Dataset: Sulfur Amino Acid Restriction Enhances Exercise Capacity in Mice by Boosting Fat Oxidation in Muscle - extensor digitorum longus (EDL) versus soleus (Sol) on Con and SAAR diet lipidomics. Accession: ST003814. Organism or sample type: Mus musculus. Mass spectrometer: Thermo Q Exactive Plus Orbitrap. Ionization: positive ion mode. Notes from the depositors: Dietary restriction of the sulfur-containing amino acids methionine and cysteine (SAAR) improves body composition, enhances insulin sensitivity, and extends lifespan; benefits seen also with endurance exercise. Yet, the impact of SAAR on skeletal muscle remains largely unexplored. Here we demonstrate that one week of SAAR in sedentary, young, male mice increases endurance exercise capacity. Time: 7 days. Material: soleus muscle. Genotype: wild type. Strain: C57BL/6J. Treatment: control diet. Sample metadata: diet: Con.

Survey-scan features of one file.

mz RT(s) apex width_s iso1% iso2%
466.249 582 3.4e5 10 - -
505.423 582 3.1e5 13 - -
700.455 582 2.7e5 8 - -
332.258 582 2.5e5 10 - -
323.198 583 9.4e5 14 19 -
510.436 583 8.1e5 10 24 -
369.297 583 7.4e5 11 20 -
270.279 583 5.7e5 13 - -
318.242 583 5.7e5 18 23 -
687.603 583 4.5e5 14 45 -
359.195 583 4.0e5 17 - -
673.420 583 3.6e5 7 - -
445.120 583 2.9e5 10 - -
540.462 583 2.9e5 139 - -
270.229 583 2.4e5 18 - -
347.315 584 8.9e5 10 19 -
593.442 584 5.8e5 11 72 -
364.342 584 4.0e5 11 - -
564.447 584 3.7e5 22 28 -
321.240 586 2.3e6 10 17 -
313.273 586 2.1e6 13 20 -
628.194 586 2.0e6 10 47 31
353.266 586 1.7e6 10 18 -
281.247 586 1.1e6 10 23 -
331.284 586 6.3e5 10 21 -
790.510 586 3.5e5 11 41 -
449.398 586 2.6e5 49 - -
299.258 586 2.5e5 10 - -
251.046 587 6.3e5 15 - -
679.634 587 3.7e5 14 45 -
685.624 587 3.0e5 59 49 -
466.329 589 7.8e5 10 22 -
451.414 589 5.9e5 14 31 -
468.441 589 5.8e5 28 30 -
656.530 589 4.9e5 11 34 -
571.429 589 4.3e5 10 71 -
391.203 589 3.5e5 13 - -
282.279 590 2.3e6 11 19 -
291.195 590 9.2e5 10 17 -
555.242 590 5.0e5 10 31 -
304.261 590 4.7e5 11 - -
699.603 591 1.9e6 13 48 -
482.420 591 1.2e6 10 29 -
295.299 591 5.1e5 15 23 -
721.585 591 5.0e5 11 56 -
293.283 591 4.3e5 28 22 -
368.424 593 1.6e6 13 28 -
466.410 593 7.3e5 10 - -
359.294 593 3.8e5 143 - -
371.294 593 3.5e5 139 - -
339.289 593 3.1e5 19 - -
549.416 594 3.9e5 11 67 -
520.420 594 2.9e5 25 - -
325.271 596 5.6e5 10 - -
303.289 596 4.0e5 8 - -
291.228 596 2.7e5 8 - -
381.372 597 1.6e6 11 26 -
612.504 597 4.8e5 10 29 -
790.558 597 4.3e5 24 48 -
251.236 597 3.8e5 10 - -
550.519 597 3.3e5 33 38 -
257.226 598 1.3e6 19 - -
484.435 598 9.3e5 14 35 -
806.553 598 5.3e5 21 56 -
645.627 598 3.5e5 10 - -
527.402 598 3.4e5 10 61 -
654.514 598 3.2e5 12 - -
780.081 598 2.8e5 13 - -
754.738 600 2.0e6 8 56 13
782.770 600 1.6e6 10 63 15
365.340 600 1.4e6 12 25 -
777.717 600 1.1e6 12 57 14
726.706 600 7.7e5 10 48 -
763.702 600 7.3e5 10 54 -
840.775 600 5.8e5 7 49 -
826.759 600 4.5e5 10 55 -
798.764 600 4.0e5 10 46 -
284.294 600 3.4e5 10 - -
742.566 600 3.4e5 8 35 -
347.195 600 3.3e5 21 - -
480.440 600 2.7e5 18 - -
814.759 600 2.6e5 8 71 -
663.638 601 4.6e5 11 48 -
327.289 601 4.4e5 32 - -
770.733 601 3.4e5 8 59 -
357.299 601 2.7e5 18 - -
625.586 603 1.2e6 11 29 -
647.569 603 4.3e5 11 36 -
554.477 603 2.9e5 121 - -
797.686 604 2.0e6 14 53 17
718.644 604 1.5e6 12 44 11
319.262 604 1.2e6 11 23 -
846.728 604 1.0e6 18 68 20
283.205 604 7.7e5 11 21 -
349.309 604 7.0e5 82 35 -
804.745 604 6.7e5 17 21 -
422.383 604 4.5e5 8 - -
297.221 604 3.8e5 10 - -
992.744 604 3.6e5 10 55 -
486.451 604 2.6e5 12 - -
